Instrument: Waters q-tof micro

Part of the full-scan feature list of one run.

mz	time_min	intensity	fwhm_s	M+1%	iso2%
916.686	7.35	1.8e3	5	70	-
925.741	7.36	3.2e3	2	49	25
102.128	7.37	3.5e3	9	-	-
922.784	7.37	2.3e3	3	45	-
935.780	7.37	1.9e3	6	-	-
996.805	7.37	3.6e3	4	-	-
815.645	7.37	2.6e3	6	-	-
1017.728	7.37	1.9e3	4	-	-
384.370	7.37	1.5e3	1	-	-
997.806	7.38	3.6e3	3	-	-
961.809	7.38	1.9e3	4	-	-
1001.760	7.38	1.8e3	4	-	-
862.704	7.38	1.4e3	3	-	-
934.881	7.38	5.1e3	2	57	21
833.698	7.38	2.8e3	2	-	-
947.789	7.38	1.5e3	3	-	-
896.752	7.38	1.4e3	3	-	-
797.665	7.38	9.9e3	5	58	-
813.639	7.38	9.8e3	6	56	-
664.463	7.38	2.5e3	2	22	-
1018.737	7.38	2.3e3	3	-	-
821.734	7.38	1.9e3	4	-	-
845.736	7.39	1.5e3	1	-	-
833.732	7.39	6.8e3	5	49	-
991.718	7.39	4.0e3	3	77	39
1011.812	7.39	1.8e3	3	-	-
1134.882	7.39	2.4e3	2	-	-
773.672	7.39	1.5e3	2	-	-
975.742	7.40	3.2e3	3	85	38
970.789	7.40	7.3e3	4	75	-
769.693	7.40	1.6e3	1	-	-
842.721	7.40	1.5e3	5	-	-
947.776	7.40	1.5e3	5	-	-
807.721	7.40	8.7e3	4	59	18
1084.869	7.40	4.0e3	5	64	-
1134.895	7.40	2.5e3	1	79	-
708.511	7.40	2.2e3	12	-	-
965.696	7.40	2.1e3	2	-	-
1068.351	7.41	2.6e3	2	-	-
985.798	7.41	1.6e3	3	69	-
745.633	7.42	6.3e3	3	52	20
761.607	7.42	5.9e3	3	56	22
944.776	7.42	5.9e3	3	56	-
769.707	7.42	3.2e3	3	20	-
781.703	7.42	2.6e3	3	73	19
949.726	7.42	2.1e3	3	-	-
966.705	7.42	1.9e3	2	-	-
1110.882	7.42	1.5e3	6	-	-
820.736	7.42	6.7e3	6	-	-
823.681	7.42	5.1e3	8	51	-
1069.355	7.42	2.5e3	2	107	-
722.503	7.42	1.4e3	6	-	-
839.653	7.43	5.3e3	8	56	27
859.750	7.43	3.7e3	6	-	-
1111.890	7.43	1.7e3	5	31	-
854.754	7.43	1.5e3	2	-	-
999.814	7.43	1.5e3	2	-	-
995.824	7.44	2.3e3	3	-	-
968.704	7.44	1.4e3	1	-	-
990.787	7.44	1.8e3	6	76	-
961.796	7.45	3.0e3	1	-	-
860.740	7.45	1.6e3	3	-	-
1049.846	7.45	1.5e3	3	-	-
968.807	7.45	1.1e4	3	97	-
994.821	7.45	3.4e3	5	-	-
846.743	7.46	5.2e3	9	-	-
549.485	7.46	2.2e3	4	-	-
547.473	7.46	2.0e3	5	55	-
615.494	7.46	1.5e3	5	-	-
928.793	7.46	1.4e3	2	-	-
867.668	7.46	1.4e3	3	-	-
1056.839	7.46	7.1e3	2	69	-
912.783	7.46	2.8e3	7	-	-
1020.833	7.46	2.0e3	3	80	-
549.489	7.46	1.6e3	2	-	-
1119.884	7.46	1.5e3	2	-	-
865.670	7.47	4.1e3	7	-	-
885.765	7.47	3.7e3	10	77	-
1032.844	7.47	3.2e3	2	81	25
631.471	7.47	2.4e3	6	-	-
1118.894	7.47	2.1e3	3	74	-
856.737	7.47	1.5e3	4	81	-
925.730	7.47	7.1e3	7	-	-
949.808	7.47	2.9e3	2	-	-
1033.831	7.47	1.8e3	2	-	-
902.740	7.48	2.1e3	2	-	-
941.702	7.48	7.1e3	6	68	-
601.521	7.48	6.2e3	5	40	-
603.533	7.48	2.5e3	6	41	-
1019.745	7.48	1.4e3	3	-	-
1118.873	7.48	1.4e3	1	-	-
935.785	7.48	6.9e3	3	65	-
961.803	7.48	5.5e3	6	72	-
917.698	7.48	5.1e3	6	48	-
882.758	7.48	1.7e3	6	-	-
908.772	7.48	1.6e3	5	-	-
915.687	7.49	9.1e3	3	59	-
927.740	7.49	1.8e3	3	-	-
899.715	7.49	7.2e3	4	61	-
873.694	7.49	2.8e3	3	-	-
